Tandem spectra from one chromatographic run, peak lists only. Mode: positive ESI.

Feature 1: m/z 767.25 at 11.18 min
ms2 <- data.frame(mass = c(117.0734, 286.2189, 328.2698, 329.2698, 338.0529, 340.0450, 346.2794, 391.0484, 444.0524, 446.0550),
  height = c(0.17, 0.16, 1.00, 0.23, 0.31, 0.25, 0.25, 0.17, 0.16, 0.16))

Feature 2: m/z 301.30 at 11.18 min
ms2 <- data.frame(mass = c(75.0245, 242.2307, 258.1881, 286.2212, 286.2426, 287.2076, 287.2195, 287.2267, 287.2386, 288.2220),
  height = c(0.59, 0.19, 0.05, 1.00, 0.07, 0.08, 0.24, 0.24, 0.07, 0.06))

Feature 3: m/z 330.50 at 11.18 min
ms2 <- data.frame(mass = c(75.0245, 76.0259, 77.0229, 117.0718, 242.2285, 242.2329, 286.2188, 287.2171, 287.2243, 328.2671),
  height = c(1.00, 0.07, 0.04, 0.15, 0.04, 0.04, 0.18, 0.05, 0.05, 0.05))

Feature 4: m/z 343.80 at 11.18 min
ms2 <- data.frame(mass = c(75.0245, 117.0733, 230.2150, 242.2263, 242.2307, 286.2188, 287.2243, 288.2220, 288.2268, 328.2645),
  height = c(0.84, 0.25, 0.06, 0.12, 0.13, 1.00, 0.27, 0.06, 0.07, 0.06))

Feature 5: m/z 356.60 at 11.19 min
ms2 <- data.frame(mass = c(74.0418, 75.0257, 117.0718, 118.0337, 182.1880, 256.2133, 257.2167, 274.2223, 284.2083, 286.2140),
  height = c(0.12, 1.00, 0.33, 0.34, 0.27, 0.70, 0.14, 0.23, 0.28, 0.27))

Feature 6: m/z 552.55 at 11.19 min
ms2 <- data.frame(mass = c(75.0245, 117.0733, 286.2212, 286.2379, 287.2147, 287.2243, 328.2722, 346.2740, 347.2721, 347.2826),
  height = c(0.37, 0.53, 1.00, 0.19, 0.20, 0.34, 0.61, 0.58, 0.20, 0.20))

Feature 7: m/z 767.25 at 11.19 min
ms2 <- data.frame(mass = c(117.0688, 328.2645, 329.2696, 336.0484, 338.0475, 340.0500, 346.2766, 391.0621, 444.0551, 446.0518),
  height = c(0.19, 1.00, 0.31, 0.23, 0.49, 0.33, 0.26, 0.19, 0.19, 0.19))

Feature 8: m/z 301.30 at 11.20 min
ms2 <- data.frame(mass = c(75.0268, 76.0271, 88.0592, 117.0732, 242.2325, 243.2324, 286.2040, 286.2207, 287.2262, 288.2216),
  height = c(0.76, 0.06, 0.05, 0.06, 0.15, 0.05, 0.15, 1.00, 0.23, 0.07))

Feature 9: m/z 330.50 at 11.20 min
ms2 <- data.frame(mass = c(75.0244, 76.0258, 77.0216, 117.0716, 118.0749, 242.2281, 242.2325, 286.2183, 287.2238, 328.2691),
  height = c(1.00, 0.07, 0.03, 0.16, 0.02, 0.06, 0.05, 0.22, 0.06, 0.06))

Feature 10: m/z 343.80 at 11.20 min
ms2 <- data.frame(mass = c(75.0244, 76.0258, 76.0283, 117.0716, 230.2167, 242.2303, 242.2347, 286.2183, 287.2167, 287.2238),
  height = c(1.00, 0.05, 0.05, 0.26, 0.04, 0.09, 0.09, 0.67, 0.14, 0.16))

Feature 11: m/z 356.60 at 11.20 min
ms2 <- data.frame(mass = c(75.0244, 75.0305, 117.0716, 118.0336, 182.1915, 183.1733, 256.2061, 274.2172, 284.2007, 286.2159),
  height = c(1.00, 0.35, 0.45, 0.35, 0.28, 0.18, 0.64, 0.14, 0.25, 0.32))

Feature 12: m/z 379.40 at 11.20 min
ms2 <- data.frame(mass = c(75.0244, 117.0701, 118.0305, 256.2084, 257.2118, 286.2159, 287.2215, 328.2614, 368.2662, 369.2603),
  height = c(1.00, 0.45, 0.25, 0.53, 0.22, 0.84, 0.28, 0.50, 0.66, 0.23))

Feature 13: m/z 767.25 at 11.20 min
ms2 <- data.frame(mass = c(286.2183, 328.2691, 329.2717, 336.0531, 338.0497, 340.0417, 346.2761, 391.0504, 444.0574, 446.0482),
  height = c(0.19, 1.00, 0.24, 0.21, 0.41, 0.28, 0.28, 0.17, 0.20, 0.18))

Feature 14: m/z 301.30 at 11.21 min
ms2 <- data.frame(mass = c(75.0255, 242.2169, 242.2301, 242.2345, 286.2181, 287.2188, 287.2236, 288.2141, 288.2213, 288.2237),
  height = c(0.62, 0.06, 0.15, 0.11, 1.00, 0.25, 0.21, 0.05, 0.05, 0.05))

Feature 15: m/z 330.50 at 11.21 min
ms2 <- data.frame(mass = c(75.0255, 76.0258, 77.0228, 117.0731, 118.0733, 242.2279, 286.2181, 287.2188, 287.2236, 328.2638),
  height = c(1.00, 0.09, 0.03, 0.18, 0.02, 0.07, 0.27, 0.07, 0.07, 0.06))

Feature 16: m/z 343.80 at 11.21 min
ms2 <- data.frame(mass = c(75.0255, 76.0246, 76.0270, 77.0215, 117.0731, 230.2080, 242.2301, 286.2205, 287.2236, 288.2213),
  height = c(1.00, 0.05, 0.05, 0.04, 0.23, 0.05, 0.11, 0.79, 0.18, 0.04))

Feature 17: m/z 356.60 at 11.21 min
ms2 <- data.frame(mass = c(75.0255, 75.0316, 117.0700, 118.0335, 182.1914, 226.1788, 256.2060, 284.2076, 286.2062, 286.2205),
  height = c(1.00, 0.18, 0.35, 0.30, 0.38, 0.20, 0.59, 0.21, 0.23, 0.31))

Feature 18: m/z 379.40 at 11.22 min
ms2 <- data.frame(mass = c(75.0255, 117.0715, 118.0319, 149.0176, 256.2060, 274.2193, 286.2181, 287.2236, 328.2612, 368.2551),
  height = c(1.00, 0.40, 0.18, 0.17, 0.50, 0.17, 0.64, 0.18, 0.54, 0.73))

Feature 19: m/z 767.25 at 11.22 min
ms2 <- data.frame(mass = c(117.0731, 328.2612, 329.2663, 336.0503, 338.0494, 340.0493, 342.0446, 346.2784, 393.0554, 444.0601),
  height = c(0.25, 1.00, 0.29, 0.39, 0.60, 0.41, 0.25, 0.29, 0.21, 0.22))

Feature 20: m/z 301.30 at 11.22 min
ms2 <- data.frame(mass = c(71.0848, 75.0256, 76.0295, 88.0592, 242.2303, 243.2258, 258.1945, 286.2207, 287.2239, 288.2216),
  height = c(0.05, 0.91, 0.06, 0.06, 0.21, 0.06, 0.07, 1.00, 0.30, 0.08))

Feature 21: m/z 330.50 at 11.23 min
ms2 <- data.frame(mass = c(75.0256, 76.0258, 77.0228, 117.0716, 118.0734, 242.2281, 286.2184, 287.2215, 328.2666),
  height = c(1.00, 0.07, 0.03, 0.14, 0.02, 0.06, 0.21, 0.06, 0.05))

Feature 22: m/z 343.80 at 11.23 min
ms2 <- data.frame(mass = c(75.0244, 76.0246, 117.0732, 242.2303, 286.2184, 287.2191, 287.2239, 288.2168, 288.2240, 328.2666),
  height = c(1.00, 0.07, 0.26, 0.10, 0.62, 0.17, 0.16, 0.05, 0.05, 0.04))

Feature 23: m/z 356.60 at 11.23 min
ms2 <- data.frame(mass = c(75.0256, 117.0732, 118.0290, 182.1896, 183.1714, 256.2084, 274.2149, 284.2079, 286.2160, 286.2279),
  height = c(1.00, 0.36, 0.18, 0.26, 0.17, 0.50, 0.14, 0.21, 0.23, 0.23))

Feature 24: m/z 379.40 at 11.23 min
ms2 <- data.frame(mass = c(75.0268, 117.0701, 118.0290, 256.2084, 286.2207, 287.2191, 328.2615, 368.2554, 369.2576, 369.2684),
  height = c(1.00, 0.54, 0.35, 0.70, 0.74, 0.22, 0.53, 0.64, 0.24, 0.19))

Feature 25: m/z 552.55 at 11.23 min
ms2 <- data.frame(mass = c(75.0256, 117.0716, 133.0862, 286.2207, 287.2119, 287.2239, 328.2691, 346.2735, 347.2690, 347.2847),
  height = c(0.22, 0.37, 0.13, 1.00, 0.14, 0.18, 0.31, 0.56, 0.14, 0.14))

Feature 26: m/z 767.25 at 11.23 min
ms2 <- data.frame(mass = c(285.0503, 328.2640, 329.2691, 336.0531, 338.0523, 340.0469, 342.0423, 346.2735, 391.0448, 393.0473),
  height = c(0.19, 1.00, 0.29, 0.27, 0.50, 0.38, 0.20, 0.31, 0.22, 0.20))

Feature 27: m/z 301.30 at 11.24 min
ms2 <- data.frame(mass = c(75.0256, 242.2283, 242.2305, 242.2393, 286.2186, 286.2257, 286.2376, 287.2097, 287.2217, 287.2313),
  height = c(0.66, 0.14, 0.14, 0.09, 1.00, 0.72, 0.15, 0.08, 0.22, 0.17))

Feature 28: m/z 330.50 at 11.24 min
ms2 <- data.frame(mass = c(75.0256, 76.0271, 77.0229, 117.0717, 118.0750, 242.2283, 242.2327, 286.2186, 287.2241, 328.2643),
  height = c(1.00, 0.07, 0.03, 0.17, 0.02, 0.06, 0.06, 0.24, 0.06, 0.06))

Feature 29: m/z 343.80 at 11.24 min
ms2 <- data.frame(mass = c(75.0256, 76.0271, 77.0216, 117.0733, 230.2126, 242.2283, 286.2209, 287.2193, 288.2194, 328.2643),
  height = c(1.00, 0.07, 0.04, 0.28, 0.04, 0.10, 0.70, 0.17, 0.04, 0.03))

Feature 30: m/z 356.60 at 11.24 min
ms2 <- data.frame(mass = c(75.0256, 75.0330, 103.0764, 117.0717, 118.0337, 182.1917, 256.2109, 274.2174, 284.1985, 286.2186),
  height = c(1.00, 0.15, 0.20, 0.46, 0.21, 0.34, 0.58, 0.20, 0.20, 0.55))

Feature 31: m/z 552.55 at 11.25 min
ms2 <- data.frame(mass = c(75.0269, 117.0717, 286.2162, 287.2193, 287.2289, 328.2643, 346.2685, 346.2816, 347.2771, 368.2502),
  height = c(0.32, 0.47, 1.00, 0.25, 0.22, 0.39, 0.36, 0.43, 0.23, 0.20))

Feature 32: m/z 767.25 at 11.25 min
ms2 <- data.frame(mass = c(117.0717, 328.2668, 329.2694, 336.0508, 338.0473, 340.0472, 346.2737, 346.2842, 352.2814, 368.2557),
  height = c(0.18, 1.00, 0.27, 0.27, 0.35, 0.32, 0.21, 0.18, 0.17, 0.19))

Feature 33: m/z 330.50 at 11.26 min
ms2 <- data.frame(mass = c(75.0256, 76.0259, 77.0229, 117.0732, 118.0719, 242.2304, 286.2184, 287.2216, 328.2641),
  height = c(1.00, 0.10, 0.04, 0.17, 0.02, 0.07, 0.25, 0.07, 0.07))

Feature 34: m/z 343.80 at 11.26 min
ms2 <- data.frame(mass = c(75.0256, 76.0259, 117.0717, 230.2126, 242.2326, 243.2303, 286.2184, 287.2192, 288.2145, 328.2616),
  height = c(1.00, 0.04, 0.20, 0.05, 0.12, 0.04, 0.88, 0.21, 0.06, 0.04))

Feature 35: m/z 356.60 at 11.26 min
ms2 <- data.frame(mass = c(75.0268, 75.0317, 103.0734, 117.0747, 118.0290, 182.1916, 226.1812, 256.2085, 284.2008, 286.2161),
  height = c(1.00, 0.28, 0.22, 0.29, 0.27, 0.53, 0.16, 0.65, 0.24, 0.25))

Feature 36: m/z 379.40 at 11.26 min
ms2 <- data.frame(mass = c(75.0256, 117.0717, 118.0305, 118.0367, 256.2062, 286.2161, 287.2240, 328.2641, 368.2609, 369.2631),
  height = c(1.00, 0.44, 0.22, 0.18, 0.46, 0.86, 0.20, 0.46, 0.71, 0.26))

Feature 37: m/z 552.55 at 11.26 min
ms2 <- data.frame(mass = c(75.0244, 117.0732, 286.2184, 287.2144, 328.2667, 346.2762, 347.2875, 368.2690, 399.1475, 438.1624),
  height = c(0.28, 0.32, 1.00, 0.25, 0.35, 0.62, 0.14, 0.19, 0.18, 0.18))

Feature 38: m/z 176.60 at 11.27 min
ms2 <- data.frame(mass = c(72.9377, 75.0244, 75.0268, 91.0531, 91.0558, 92.9037, 98.9610, 98.9638, 119.0472, 149.0229),
  height = c(0.38, 0.87, 1.00, 0.56, 0.51, 0.41, 0.57, 0.66, 0.34, 0.95))

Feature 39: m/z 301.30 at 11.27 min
ms2 <- data.frame(mass = c(75.0256, 76.0271, 242.2260, 242.2347, 258.1969, 286.2160, 286.2375, 287.2215, 287.2311, 288.2216),
  height = c(0.90, 0.07, 0.22, 0.15, 0.08, 1.00, 0.15, 0.28, 0.22, 0.09))

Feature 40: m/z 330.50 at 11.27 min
ms2 <- data.frame(mass = c(75.0256, 76.0258, 77.0241, 117.0732, 118.0750, 242.2303, 286.2184, 287.2215, 328.2666),
  height = c(1.00, 0.10, 0.04, 0.17, 0.02, 0.07, 0.23, 0.07, 0.06))

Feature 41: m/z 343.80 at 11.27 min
ms2 <- data.frame(mass = c(75.0256, 76.0258, 76.0283, 117.0717, 230.2125, 242.2303, 286.2184, 287.2191, 288.2216, 328.2692),
  height = c(1.00, 0.04, 0.04, 0.23, 0.04, 0.10, 0.65, 0.17, 0.04, 0.04))

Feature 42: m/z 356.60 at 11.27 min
ms2 <- data.frame(mass = c(75.0256, 117.0717, 118.0305, 182.1916, 183.1753, 226.1790, 256.2085, 274.2149, 284.2055, 286.2136),
  height = c(1.00, 0.39, 0.29, 0.30, 0.17, 0.17, 0.57, 0.22, 0.22, 0.22))

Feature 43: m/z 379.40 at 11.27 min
ms2 <- data.frame(mass = c(75.0256, 117.0732, 118.0305, 256.2107, 257.2073, 286.2160, 287.2215, 328.2717, 329.2717, 368.2608),
  height = c(1.00, 0.57, 0.34, 0.52, 0.21, 0.87, 0.28, 0.43, 0.19, 0.58))

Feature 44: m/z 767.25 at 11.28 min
ms2 <- data.frame(mass = c(328.2666, 329.2666, 336.0506, 338.0497, 340.0444, 346.2761, 368.2608, 391.0504, 393.0557, 446.0512),
  height = c(1.00, 0.22, 0.27, 0.51, 0.44, 0.34, 0.21, 0.20, 0.24, 0.24))

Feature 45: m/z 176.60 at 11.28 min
ms2 <- data.frame(mass = c(72.9352, 72.9377, 75.0256, 75.0280, 91.0531, 98.9609, 119.0471, 149.0211, 149.0297, 149.0332),
  height = c(0.39, 0.50, 0.87, 0.81, 0.60, 0.47, 0.54, 1.00, 0.56, 0.38))

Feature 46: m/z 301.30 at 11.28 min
ms2 <- data.frame(mass = c(75.0256, 76.0258, 88.0552, 117.0701, 242.2325, 258.1922, 286.2159, 287.2214, 288.2047, 288.2167),
  height = c(0.97, 0.08, 0.06, 0.07, 0.15, 0.05, 1.00, 0.27, 0.06, 0.07))

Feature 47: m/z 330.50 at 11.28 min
ms2 <- data.frame(mass = c(75.0243, 76.0258, 77.0216, 117.0716, 118.0749, 242.2325, 286.2183, 287.2238, 288.2143, 328.2665),
  height = c(1.00, 0.09, 0.04, 0.19, 0.02, 0.07, 0.28, 0.07, 0.02, 0.06))

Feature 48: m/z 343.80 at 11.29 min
ms2 <- data.frame(mass = c(75.0256, 76.0246, 117.0747, 230.2167, 242.2303, 284.2030, 286.2207, 287.2190, 288.2239, 328.2639),
  height = c(1.00, 0.05, 0.22, 0.05, 0.12, 0.04, 0.83, 0.55, 0.06, 0.05))

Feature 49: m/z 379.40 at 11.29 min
ms2 <- data.frame(mass = c(75.0256, 117.0701, 118.0290, 149.0228, 256.2106, 274.2148, 286.2231, 287.2238, 328.2665, 368.2580),
  height = c(1.00, 0.41, 0.36, 0.15, 0.55, 0.23, 0.79, 0.16, 0.39, 0.59))

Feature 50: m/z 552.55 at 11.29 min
ms2 <- data.frame(mass = c(75.0256, 117.0747, 248.0228, 286.2183, 287.2238, 328.2716, 329.2742, 346.2760, 368.2580, 399.1586),
  height = c(0.26, 0.43, 0.13, 1.00, 0.20, 0.41, 0.13, 0.52, 0.16, 0.16))

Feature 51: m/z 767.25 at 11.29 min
ms2 <- data.frame(mass = c(117.0731, 328.2665, 329.2665, 336.0530, 338.0470, 340.0443, 346.2734, 391.0559, 444.0514, 446.0481),
  height = c(0.16, 1.00, 0.24, 0.22, 0.31, 0.24, 0.30, 0.15, 0.17, 0.19))

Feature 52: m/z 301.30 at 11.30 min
ms2 <- data.frame(mass = c(74.0405, 75.0257, 76.0235, 77.0217, 117.0733, 242.2307, 258.1927, 286.2211, 287.2243, 288.2244),
  height = c(0.05, 1.00, 0.09, 0.05, 0.04, 0.22, 0.06, 0.91, 0.31, 0.06))

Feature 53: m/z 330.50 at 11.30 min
ms2 <- data.frame(mass = c(75.0245, 76.0259, 77.0242, 117.0718, 118.0751, 242.2285, 242.2328, 286.2188, 287.2219, 328.2670),
  height = c(1.00, 0.09, 0.04, 0.17, 0.02, 0.06, 0.06, 0.24, 0.07, 0.06))

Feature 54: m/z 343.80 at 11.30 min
ms2 <- data.frame(mass = c(75.0257, 76.0259, 117.0718, 230.2171, 242.2307, 286.2188, 287.2195, 287.2243, 288.2196, 288.2267),
  height = c(1.00, 0.04, 0.21, 0.04, 0.09, 0.64, 0.14, 0.15, 0.04, 0.04))

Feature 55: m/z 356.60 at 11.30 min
ms2 <- data.frame(mass = c(75.0245, 117.0764, 118.0307, 182.1918, 256.2110, 257.2077, 274.2176, 284.2082, 286.2140, 352.2842),
  height = c(1.00, 0.36, 0.29, 0.40, 0.57, 0.20, 0.17, 0.20, 0.23, 0.17))

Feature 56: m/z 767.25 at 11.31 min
ms2 <- data.frame(mass = c(328.2645, 329.2696, 336.0510, 338.0501, 340.0474, 346.2740, 391.0509, 393.0534, 444.0610, 446.0547),
  height = c(1.00, 0.26, 0.19, 0.31, 0.26, 0.28, 0.16, 0.17, 0.17, 0.20))

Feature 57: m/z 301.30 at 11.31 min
ms2 <- data.frame(mass = c(74.0406, 75.0257, 76.0247, 117.0718, 242.2263, 258.1882, 286.2188, 287.2244, 288.2077, 288.2220),
  height = c(0.04, 0.85, 0.10, 0.05, 0.17, 0.05, 1.00, 0.31, 0.07, 0.08))

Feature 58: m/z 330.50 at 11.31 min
ms2 <- data.frame(mass = c(75.0257, 76.0260, 77.0230, 117.0718, 118.0736, 242.2307, 286.2188, 287.2220, 328.2672),
  height = c(1.00, 0.08, 0.03, 0.16, 0.02, 0.06, 0.24, 0.06, 0.06))

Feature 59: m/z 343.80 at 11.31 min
ms2 <- data.frame(mass = c(75.0257, 76.0260, 76.0284, 117.0734, 230.2129, 242.2263, 286.2188, 287.2220, 288.2173, 328.2697),
  height = c(1.00, 0.05, 0.03, 0.18, 0.03, 0.05, 0.44, 0.13, 0.03, 0.03))

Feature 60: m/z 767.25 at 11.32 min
ms2 <- data.frame(mass = c(286.2188, 328.2672, 329.2620, 336.0485, 338.0476, 340.0501, 346.2793, 391.0538, 393.0508, 446.0549),
  height = c(0.18, 1.00, 0.32, 0.17, 0.31, 0.25, 0.29, 0.15, 0.14, 0.15))

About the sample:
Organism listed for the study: Water
Study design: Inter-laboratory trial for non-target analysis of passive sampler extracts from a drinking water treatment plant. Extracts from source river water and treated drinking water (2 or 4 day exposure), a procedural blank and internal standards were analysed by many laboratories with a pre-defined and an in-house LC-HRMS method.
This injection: material: drinking water passive sampler extract; method: in-house method, reversed-phase LC-HRMS
Keywords: Network
Accession: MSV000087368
